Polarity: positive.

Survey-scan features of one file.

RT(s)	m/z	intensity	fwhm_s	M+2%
646	699.357	1.2e1	5	-
646	110.520	1.2e1	6	-
646	111.984	2.5e1	17	-
647	259.900	6.1e0	5	-
647	169.978	1.4e1	3	-
647	279.229	4.1e0	4	-
648	184.990	3.5e1	9	-
648	131.537	3.0e0	4	-
648	353.282	2.6e1	3	-
648	101.009	9.1e0	3	-
648	101.508	8.1e0	7	-
648	102.129	6.1e0	7	-
648	109.520	5.1e0	4	-
648	102.091	4.2e0	3	-
649	185.990	7.1e0	4	-
649	117.963	1.4e1	4	-
649	274.871	7.1e0	4	-
651	113.017	2.1e1	11	-
652	169.975	1.9e1	2	-
653	159.971	1.3e1	3	-
653	158.008	1.1e1	4	-
653	147.963	7.1e0	4	-
653	108.021	3.0e0	3	-
653	299.915	4.1e0	4	-
654	171.992	1.4e1	8	-
655	334.250	1.5e1	5	-
655	182.976	3.6e1	4	-
655	519.326	3.3e1	4	-
655	163.987	7.1e0	6	-
655	102.095	5.1e0	5	-
656	158.001	8.5e0	4	-
656	125.966	7.1e0	7	-
656	149.963	6.1e0	5	-
657	101.513	6.9e0	4	-
657	487.244	2.5e1	4	-
658	154.995	2.3e1	4	-
658	158.097	2.0e0	5	-
659	165.989	1.8e1	9	-
659	147.971	9.1e0	5	-
659	111.923	3.0e0	3	-
